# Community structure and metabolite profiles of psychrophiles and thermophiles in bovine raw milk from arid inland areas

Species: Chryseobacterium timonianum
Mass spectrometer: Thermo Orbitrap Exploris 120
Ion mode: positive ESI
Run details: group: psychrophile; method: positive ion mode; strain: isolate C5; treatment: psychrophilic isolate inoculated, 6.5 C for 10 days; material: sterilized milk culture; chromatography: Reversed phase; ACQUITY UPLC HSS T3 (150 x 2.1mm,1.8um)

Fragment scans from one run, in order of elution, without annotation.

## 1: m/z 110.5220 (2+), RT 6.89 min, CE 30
68.9935 : 3
77.9989 : 62
78.5005 : 4
87.0042 : 100
87.5055 : 7
88.0044 : 7
89.5069 : 53
90.0083 : 4
98.5122 : 56
99.0136 : 4
99.5124 : 7
110.5215 : 4
113.9639 : 34
131.9746 : 13
154.9906 : 6

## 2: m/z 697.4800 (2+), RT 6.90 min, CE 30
149.1329 : 6
151.1499 : 5
155.0116 : 6
161.1335 : 5
163.1490 : 5
173.0222 : 4
173.1339 : 3
175.1491 : 3
239.2351 : 3
245.2268 : 5
247.2407 : 4
261.2228 : 4
263.2371 : 10
264.2701 : 4
265.2538 : 8
282.2806 : 6
317.2508 : 4
337.2753 : 13
339.2956 : 3
525.4643 : 5
543.4807 : 8
577.5204 : 51
578.5219 : 9
598.4916 : 7
599.5037 : 100
600.5088 : 21
1033.6625 : 4
1179.7544 : 5

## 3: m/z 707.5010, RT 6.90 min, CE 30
439.2045 : 16
495.2669 : 100
496.2706 : 11
551.3295 : 59
552.3336 : 7
607.3927 : 17

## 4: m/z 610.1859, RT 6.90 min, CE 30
73.0470 : 36
91.0575 : 37
114.0736 : 30
149.0451 : 17
167.0558 : 19
190.0717 : 6
221.0849 : 27
225.0435 : 6
239.0956 : 45
240.0964 : 5
268.9791 : 5
281.0518 : 10
285.0103 : 75
286.0108 : 11
299.0625 : 45
300.0623 : 7
308.0258 : 5
344.9773 : 13
355.0709 : 100
356.0712 : 21
400.9853 : 10
415.0384 : 8
418.9963 : 23
419.9973 : 5
440.2076 : 8
441.2103 : 11
496.2697 : 9
497.2731 : 18

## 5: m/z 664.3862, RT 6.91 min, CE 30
124.0396 : 10
383.1415 : 8
439.2041 : 40
440.2075 : 14
495.2667 : 100
496.2702 : 44
497.2738 : 4
551.3298 : 19
552.3331 : 10

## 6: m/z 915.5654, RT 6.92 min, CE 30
107.0861 : 3
109.1017 : 4
121.1009 : 5
317.2094 : 40
318.2151 : 3
319.2263 : 4
533.2551 : 5
548.2438 : 9
549.2509 : 100
550.2537 : 23
576.2404 : 4
577.2458 : 86
578.2474 : 22
579.2594 : 5
581.2768 : 7
591.2610 : 5
593.2754 : 7
599.5042 : 6
608.2643 : 42
609.2719 : 84
610.2767 : 18
621.4886 : 7
635.4660 : 71
636.2619 : 16
636.4686 : 19
637.2671 : 66
637.4843 : 4
638.2699 : 17

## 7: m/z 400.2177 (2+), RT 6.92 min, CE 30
91.0546 : 8
95.0857 : 10
109.1016 : 6
147.1172 : 100
148.1207 : 11
161.1328 : 8
170.8598 : 6
184.0739 : 49
264.2690 : 28
265.2754 : 6
296.2958 : 46
297.3025 : 10
318.4892 : 6
336.3254 : 6
352.6798 : 15
473.1570 : 20
475.1347 : 7
491.1663 : 62
492.1702 : 14
514.1837 : 18
547.2294 : 70
548.2349 : 26
570.2433 : 19
571.2540 : 7
587.2744 : 7
588.2549 : 44
589.2571 : 15
611.2741 : 14

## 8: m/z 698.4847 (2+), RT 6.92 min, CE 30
147.1175 : 13
147.2954 : 7
149.1325 : 12
155.0116 : 14
159.1180 : 7
161.1335 : 10
163.1490 : 10
239.2408 : 9
261.2234 : 10
263.2385 : 10
265.2519 : 10
280.2640 : 7
282.2802 : 23
337.2739 : 18
407.9996 : 8
544.4851 : 8
577.5203 : 51
578.5258 : 61
579.5244 : 11
599.5041 : 92
600.5090 : 100
601.5087 : 19
662.6498 : 8
680.6456 : 15
887.5591 : 8
1033.6372 : 9
1034.6399 : 9
1077.6918 : 12

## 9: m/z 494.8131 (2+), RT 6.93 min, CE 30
111.1174 : 13
136.9959 : 3
199.5561 : 3
251.1192 : 5
327.0799 : 30
383.1414 : 75
414.3286 : 8
439.2048 : 100
440.2091 : 6
503.2440 : 16
504.2456 : 5
537.2495 : 26
538.2547 : 7
539.2674 : 7
547.2392 : 7
606.3125 : 7
607.2552 : 30
608.2627 : 11
666.3315 : 9

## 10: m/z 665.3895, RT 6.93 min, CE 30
124.0396 : 21
383.1416 : 5
384.1448 : 6
439.2042 : 19
440.2076 : 35
441.2112 : 8
495.2671 : 38
496.2703 : 100
497.2734 : 28
551.3295 : 4
552.3333 : 21
553.3356 : 7

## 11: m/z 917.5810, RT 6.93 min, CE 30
317.2100 : 11
480.2523 : 9
503.2457 : 36
504.2494 : 8
520.2490 : 7
521.2560 : 24
547.2354 : 21
550.2556 : 12
551.2632 : 17
552.2745 : 41
553.2783 : 8
565.2462 : 72
566.2495 : 17
578.2489 : 9
579.2615 : 100
580.2668 : 38
606.2489 : 27
607.2563 : 63
608.2607 : 17
609.2687 : 7
610.2736 : 10
636.4699 : 14
637.4726 : 7
638.2698 : 8
639.2825 : 52
640.2853 : 12
799.5555 : 11
885.5551 : 11

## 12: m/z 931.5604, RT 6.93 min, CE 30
517.2250 : 9
533.2191 : 6
535.2363 : 8
538.2570 : 4
547.2325 : 3
551.2296 : 6
561.2156 : 8
565.2461 : 100
566.2523 : 78
567.2574 : 10
575.2299 : 10
579.2249 : 13
580.2266 : 3
590.2172 : 4
593.2408 : 32
594.2463 : 13
603.2257 : 7
620.2242 : 4
621.2357 : 20
622.2422 : 14
625.2673 : 12
626.2675 : 3
635.2518 : 17
636.2509 : 5
637.2303 : 8
653.2621 : 66
654.2668 : 17
903.5629 : 6

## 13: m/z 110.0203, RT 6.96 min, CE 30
42.0340 : 29
68.9935 : 3
77.9990 : 60
86.0066 : 4
87.0042 : 100
88.0044 : 4
90.0085 : 4
99.0136 : 4
110.0204 : 30

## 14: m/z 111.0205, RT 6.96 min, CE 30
42.0340 : 33
68.9935 : 3
77.9989 : 55
87.0042 : 100
88.0044 : 13
89.0021 : 3
90.0083 : 6
99.0137 : 8
111.0204 : 8

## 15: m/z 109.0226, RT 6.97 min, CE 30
42.0340 : 28
77.0013 : 6
77.9989 : 60
86.0066 : 10
87.0042 : 100
98.0139 : 4

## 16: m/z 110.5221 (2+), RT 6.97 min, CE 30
68.9935 : 4
77.9990 : 65
78.5006 : 4
87.0043 : 100
87.5057 : 5
88.0045 : 7
89.5070 : 53
90.0085 : 4
98.5123 : 55
99.0138 : 4
99.5125 : 7
110.5217 : 3
113.9640 : 35
131.9746 : 12
154.9907 : 6

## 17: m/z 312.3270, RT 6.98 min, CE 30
57.0701 : 1
312.3269 : 100

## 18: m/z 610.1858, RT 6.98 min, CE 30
73.0470 : 53
91.0576 : 30
114.0737 : 17
149.0452 : 19
167.0560 : 16
221.0849 : 29
225.0432 : 7
239.0956 : 41
240.0969 : 5
266.9981 : 5
268.9774 : 5
281.0520 : 13
285.0105 : 76
286.0101 : 11
299.0627 : 49
300.0622 : 6
344.9770 : 11
355.0709 : 100
356.0711 : 21
384.1479 : 4
400.9858 : 13
415.0380 : 9
418.9963 : 19
419.9955 : 5
440.2079 : 9
441.2103 : 11
496.2712 : 8
497.2741 : 22

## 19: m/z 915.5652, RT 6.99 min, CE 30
107.0862 : 3
109.1009 : 4
317.2098 : 42
319.2268 : 4
533.2571 : 3
548.2420 : 11
549.2510 : 100
550.2542 : 23
576.2364 : 4
577.2460 : 82
578.2491 : 19
579.2595 : 4
581.2810 : 8
591.2620 : 4
592.2690 : 3
593.2790 : 9
599.5058 : 7
607.2593 : 4
608.2642 : 42
609.2720 : 82
610.2760 : 21
621.4905 : 5
635.4662 : 72
636.2616 : 18
636.4673 : 18
637.2672 : 71
637.4855 : 5
638.2714 : 17

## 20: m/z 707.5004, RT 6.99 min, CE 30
439.2048 : 16
495.2671 : 100
496.2704 : 11
551.3300 : 64
552.3331 : 7
607.3928 : 16

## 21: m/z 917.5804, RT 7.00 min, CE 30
317.2103 : 9
480.2531 : 9
503.2459 : 37
504.2494 : 8
520.2491 : 8
521.2563 : 24
547.2355 : 23
550.2540 : 10
551.2640 : 16
552.2746 : 39
553.2789 : 8
565.2464 : 71
566.2495 : 16
578.2505 : 9
579.2616 : 100
580.2668 : 36
606.2492 : 27
607.2563 : 63
608.2603 : 16
609.2701 : 7
610.2748 : 9
636.4700 : 14
638.2711 : 9
639.2826 : 55
640.2861 : 15
799.5536 : 10
885.5558 : 12
886.5597 : 7

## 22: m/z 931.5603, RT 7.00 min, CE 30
517.2258 : 10
533.2227 : 6
535.2374 : 6
538.2587 : 5
550.2275 : 4
551.2304 : 5
561.2154 : 8
562.2208 : 3
565.2465 : 100
566.2526 : 76
567.2576 : 11
575.2324 : 9
579.2250 : 12
590.2180 : 4
593.2411 : 33
594.2466 : 10
603.2247 : 6
607.2568 : 3
621.2370 : 19
622.2426 : 13
625.2678 : 11
626.2720 : 3
635.2518 : 17
636.2557 : 5
637.2313 : 7
653.2628 : 57
654.2676 : 17
903.5645 : 6

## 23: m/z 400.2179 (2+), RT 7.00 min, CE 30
85.1014 : 6
91.0544 : 11
95.0859 : 7
97.1017 : 7
99.0446 : 6
147.1175 : 100
148.1209 : 7
161.1329 : 9
184.0741 : 38
264.2705 : 21
265.2703 : 7
296.2968 : 31
329.5102 : 6
352.6812 : 17
379.7052 : 6
473.1584 : 16
491.1648 : 46
492.1713 : 10
514.1838 : 17
515.1808 : 6
529.2209 : 7
531.1995 : 5
547.2289 : 76
548.2302 : 25
570.2418 : 8
588.2557 : 38
589.2608 : 13
611.2712 : 19

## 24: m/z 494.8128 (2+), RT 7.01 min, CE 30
111.1174 : 10
327.0797 : 28
383.1421 : 78
408.7853 : 3
426.2191 : 4
439.2045 : 100
439.2813 : 4
440.2052 : 6
503.2440 : 13
504.2497 : 4
537.2529 : 22
538.2493 : 7
547.2369 : 3
575.2269 : 4
606.3053 : 5
607.2557 : 26
608.2590 : 4
666.3279 : 5

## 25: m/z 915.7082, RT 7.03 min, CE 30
109.1014 : 4
121.1019 : 3
135.1176 : 3
317.2097 : 32
318.2129 : 3
533.2530 : 3
548.2418 : 10
549.2512 : 100
550.2548 : 22
577.2463 : 77
578.2493 : 22
579.2621 : 6
580.2673 : 3
581.2776 : 6
591.2615 : 5
593.2783 : 7
599.5036 : 6
608.2651 : 43
609.2721 : 82
610.2764 : 19
621.4897 : 5
635.4667 : 57
636.2614 : 17
636.4673 : 15
637.2671 : 64
637.4807 : 3
638.2737 : 16
915.7167 : 69

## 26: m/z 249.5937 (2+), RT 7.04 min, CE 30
53.2676 : 21
57.0701 : 100
77.9551 : 23
97.2921 : 21
114.4422 : 19
134.3507 : 18
207.1226 : 34
317.0718 : 23

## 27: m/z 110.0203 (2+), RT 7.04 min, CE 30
68.9932 : 4
77.9989 : 59
86.0066 : 4
86.5058 : 4
87.0042 : 100
87.5057 : 6
88.0044 : 5
89.5070 : 59
90.0084 : 4
98.0140 : 3
98.5123 : 65
99.0136 : 4
99.5125 : 6
110.0203 : 43
113.9640 : 34
131.9746 : 13
154.9907 : 7

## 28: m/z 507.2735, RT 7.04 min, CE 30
57.0699 : 1
71.0855 : 1
89.0594 : 1
359.1840 : 2
507.2688 : 100

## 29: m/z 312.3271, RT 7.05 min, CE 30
312.2307 : 1
312.3269 : 100

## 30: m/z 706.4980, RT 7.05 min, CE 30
439.2042 : 16
495.2672 : 100
496.2703 : 16
551.3300 : 56
552.3338 : 12
607.3929 : 14
608.3916 : 3

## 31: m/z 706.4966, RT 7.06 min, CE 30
439.2046 : 15
495.2674 : 100
496.2714 : 18
551.3300 : 58
552.3340 : 10
607.3936 : 14
608.3942 : 3

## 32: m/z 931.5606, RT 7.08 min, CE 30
517.2248 : 8
533.2208 : 5
535.2346 : 5
538.2600 : 4
550.2254 : 3
551.2304 : 5
561.2150 : 8
565.2460 : 100
566.2523 : 74
567.2571 : 12
575.2306 : 9
579.2253 : 10
590.2174 : 4
593.2410 : 29
594.2454 : 10
603.2257 : 6
620.2300 : 3
621.2355 : 19
622.2432 : 11
625.2671 : 11
635.2521 : 16
636.2540 : 4
637.2305 : 6
653.2621 : 57
654.2667 : 16
844.5494 : 4
903.5641 : 4

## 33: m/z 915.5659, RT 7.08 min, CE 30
109.1013 : 3
121.1017 : 3
317.2097 : 35
318.2125 : 4
319.2243 : 5
533.2596 : 3
548.2433 : 11
549.2512 : 100
550.2546 : 23
576.2390 : 4
577.2460 : 82
578.2490 : 19
579.2642 : 4
581.2802 : 6
591.2628 : 6
593.2781 : 9
599.5082 : 5
608.2647 : 43
609.2721 : 87
610.2761 : 18
621.4866 : 5
635.4664 : 67
636.2615 : 19
636.4666 : 16
637.2670 : 68
637.4850 : 4
638.2698 : 16

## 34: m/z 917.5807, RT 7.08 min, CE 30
317.2097 : 7
480.2532 : 9
503.2456 : 33
504.2482 : 8
520.2484 : 7
521.2554 : 22
547.2354 : 22
549.2504 : 6
550.2540 : 9
551.2645 : 16
552.2743 : 39
553.2775 : 8
565.2460 : 70
566.2491 : 16
578.2505 : 7
579.2614 : 100
580.2665 : 37
606.2488 : 26
607.2562 : 60
608.2601 : 15
609.2708 : 6
610.2733 : 8
636.4698 : 10
638.2705 : 6
639.2822 : 50
640.2857 : 13
799.5535 : 9
885.5557 : 12

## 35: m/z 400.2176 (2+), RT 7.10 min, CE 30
95.0860 : 7
109.1014 : 9
113.5223 : 5
147.1172 : 100
148.1208 : 7
161.1336 : 11
184.0739 : 30
231.0849 : 9
264.2710 : 14
296.2958 : 14
297.3021 : 5
341.2658 : 6
352.6786 : 24
359.1920 : 6
373.1918 : 9
435.1059 : 6
473.1599 : 22
491.1667 : 49
492.1706 : 10
514.1828 : 15
515.1866 : 5
531.2015 : 6
547.2291 : 65
548.2350 : 23
570.2464 : 12
588.2543 : 39
589.2520 : 14
611.2665 : 12

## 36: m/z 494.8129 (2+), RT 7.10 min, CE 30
111.1174 : 8
327.0802 : 30
383.1420 : 92
383.2058 : 4
384.1458 : 5
439.2045 : 100
440.2073 : 6
476.2866 : 3
503.2478 : 11
504.2472 : 5
537.2517 : 14
538.2562 : 4
539.2639 : 4
547.2351 : 5
548.2451 : 3
575.2322 : 3
606.3109 : 5
607.2542 : 20
608.2610 : 7
666.3301 : 7

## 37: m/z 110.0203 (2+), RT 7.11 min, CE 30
68.9933 : 4
77.9989 : 57
86.0066 : 3
86.5057 : 4
87.0042 : 100
87.5054 : 5
88.0044 : 5
89.5069 : 56
90.0085 : 4
98.0140 : 3
98.5122 : 62
99.0136 : 5
99.5124 : 5
110.0203 : 38
113.9639 : 32
131.9745 : 13
154.9906 : 6

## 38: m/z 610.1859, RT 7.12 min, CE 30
73.0470 : 53
91.0576 : 33
114.0736 : 20
149.0452 : 22
167.0560 : 19
221.0850 : 29
225.0440 : 6
239.0957 : 45
240.0949 : 5
266.9992 : 5
268.9794 : 4
281.0519 : 12
285.0105 : 79
286.0125 : 11
299.0626 : 50
300.0650 : 8
308.0247 : 5
344.9777 : 13
355.0710 : 100
356.0720 : 21
400.9860 : 16
415.0376 : 10
418.9965 : 21
440.2067 : 11
441.2099 : 13
496.2709 : 11
497.2735 : 23
498.2754 : 4

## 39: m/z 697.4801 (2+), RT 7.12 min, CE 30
149.1335 : 10
155.0098 : 5
161.1331 : 6
163.1491 : 6
175.1488 : 4
203.1805 : 4
239.2393 : 4
261.2203 : 5
263.2392 : 13
265.2541 : 9
282.2814 : 7
300.2881 : 3
337.2757 : 12
525.4715 : 4
543.4812 : 10
576.5060 : 9
577.5211 : 63
578.5220 : 17
598.4858 : 10
599.5035 : 100
600.5100 : 26
679.4588 : 4
680.6532 : 5
804.5549 : 4
806.9789 : 3
1121.7299 : 4
1164.4961 : 3
1179.7510 : 6

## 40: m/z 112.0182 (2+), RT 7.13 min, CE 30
78.9990 : 11
79.4981 : 4
79.9970 : 6
87.5054 : 4
88.0044 : 95
88.5031 : 13
89.0022 : 52
90.5070 : 25
91.0066 : 5
91.5048 : 14
97.0097 : 25
98.0075 : 11
99.5125 : 100
100.0122 : 13
100.5102 : 68
101.0115 : 5
101.5089 : 6
108.5178 : 6
109.5154 : 6
112.0183 : 39
115.9642 : 14
117.9598 : 9
131.5331 : 4
133.9747 : 10
135.9704 : 6
138.9809 : 8
140.9759 : 4
156.9914 : 5

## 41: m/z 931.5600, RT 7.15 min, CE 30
517.2254 : 8
533.2194 : 5
535.2360 : 5
538.2601 : 4
551.2311 : 4
561.2151 : 7
565.2459 : 100
566.2520 : 73
567.2565 : 13
575.2299 : 8
579.2242 : 8
593.2407 : 28
594.2461 : 10
603.2246 : 6
620.2293 : 3
621.2358 : 17
622.2428 : 10
625.2672 : 10
635.2518 : 14
636.2547 : 4
637.2297 : 6
653.2621 : 52
654.2668 : 15
844.5495 : 3
903.5641 : 4

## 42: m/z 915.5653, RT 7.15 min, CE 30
107.0855 : 4
109.1015 : 6
121.1014 : 4
123.1168 : 4
135.1172 : 4
317.2097 : 54
318.2132 : 4
319.2238 : 5
548.2429 : 9
549.2509 : 100
550.2549 : 22
577.2458 : 84
578.2493 : 23
579.2610 : 6
581.2781 : 7
591.2610 : 6
593.2763 : 8
599.5063 : 9
608.2643 : 42
609.2712 : 86
610.2755 : 20
621.4890 : 7
635.4660 : 98
636.2607 : 18
636.4677 : 23
637.2668 : 75
637.4850 : 5
638.2692 : 18

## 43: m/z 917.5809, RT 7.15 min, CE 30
317.2096 : 10
480.2531 : 9
503.2455 : 36
504.2490 : 8
520.2480 : 6
521.2561 : 23
547.2354 : 21
548.2402 : 7
550.2545 : 9
551.2646 : 14
552.2744 : 38
553.2778 : 9
565.2458 : 72
566.2493 : 16
578.2507 : 7
579.2613 : 100
580.2664 : 38
606.2489 : 26
607.2561 : 61
608.2601 : 16
610.2739 : 9
635.4673 : 6
636.4697 : 13
638.2715 : 6
639.2822 : 50
640.2857 : 13
799.5537 : 11
885.5543 : 12

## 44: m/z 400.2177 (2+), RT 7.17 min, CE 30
91.0546 : 8
95.0857 : 8
97.0652 : 7
109.0654 : 8
147.1174 : 100
148.1203 : 9
161.1328 : 10
184.0735 : 25
264.2696 : 14
265.2718 : 7
296.2967 : 18
345.2157 : 6
352.6800 : 24
373.1912 : 7
473.1564 : 22
491.1653 : 58
492.1705 : 10
514.1854 : 12
515.1857 : 8
531.1990 : 7
547.2285 : 71
548.2327 : 28
570.2487 : 12
587.2491 : 6
588.2546 : 38
589.2598 : 15
611.2737 : 14
612.2808 : 6

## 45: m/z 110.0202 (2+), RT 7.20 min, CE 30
68.9935 : 4
77.9989 : 56
78.5005 : 3
86.0066 : 3
86.5058 : 4
87.0042 : 100
87.5057 : 5
88.0044 : 5
89.5069 : 56
90.0086 : 4
98.5123 : 63
99.0135 : 5
99.5124 : 6
110.0203 : 41
113.9639 : 33
131.9746 : 13
154.9906 : 7

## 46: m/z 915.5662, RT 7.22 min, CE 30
109.1016 : 5
121.1017 : 5
317.2096 : 50
318.2130 : 6
319.2243 : 5
533.2543 : 3
548.2424 : 10
549.2508 : 100
550.2538 : 22
576.2377 : 3
577.2459 : 80
578.2491 : 19
579.2660 : 4
581.2753 : 6
591.2623 : 6
593.2783 : 9
599.5008 : 8
607.2529 : 3
608.2646 : 40
609.2718 : 87
610.2763 : 20
621.4883 : 7
635.4663 : 100
636.2610 : 18
636.4674 : 19
637.2668 : 69
637.4836 : 5
638.2713 : 18

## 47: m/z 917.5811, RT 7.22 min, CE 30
317.2100 : 9
480.2531 : 9
503.2457 : 37
504.2495 : 8
520.2495 : 7
521.2557 : 24
547.2351 : 21
548.2399 : 6
550.2546 : 8
551.2646 : 15
552.2744 : 39
553.2777 : 9
565.2460 : 71
566.2492 : 16
578.2510 : 7
579.2615 : 100
580.2667 : 39
606.2491 : 27
607.2563 : 64
608.2603 : 16
610.2740 : 8
635.4661 : 6
636.4695 : 13
638.2699 : 6
639.2819 : 52
640.2856 : 12
799.5537 : 10
885.5553 : 12

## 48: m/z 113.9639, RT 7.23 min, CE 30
42.0339 : 48
44.0496 : 100
68.0497 : 39
72.0811 : 90
72.9374 : 41
86.0715 : 26
90.0010 : 73
91.0008 : 25
113.9642 : 61

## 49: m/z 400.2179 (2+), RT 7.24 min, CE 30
85.1012 : 7
91.0547 : 10
95.0860 : 13
97.0652 : 15
109.0655 : 16
109.1015 : 9
121.1017 : 7
147.1173 : 100
148.1208 : 10
161.1334 : 13
184.0745 : 20
212.1779 : 5
264.2693 : 10
265.6985 : 6
296.2951 : 16
352.6802 : 21
435.1088 : 8
473.1561 : 20
491.1668 : 56
492.1681 : 12
514.1848 : 19
531.1910 : 6
547.2278 : 73
548.2377 : 25
570.2438 : 9
588.2548 : 45
589.2629 : 14
611.2666 : 12

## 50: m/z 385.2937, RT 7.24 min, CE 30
57.0700 : 2
60.0445 : 1
69.0700 : 1
71.0858 : 1
97.1016 : 1
184.0743 : 2
264.2696 : 2
265.2689 : 1
298.3089 : 1
305.0128 : 1
340.3220 : 1
385.2938 : 100

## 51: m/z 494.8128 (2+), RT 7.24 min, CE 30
133.0869 : 5
327.0792 : 27
360.1451 : 4
383.1418 : 75
384.1472 : 5
439.2044 : 100
440.2100 : 5
503.2484 : 8
537.2504 : 9
538.2545 : 3
607.2498 : 12
666.3306 : 4
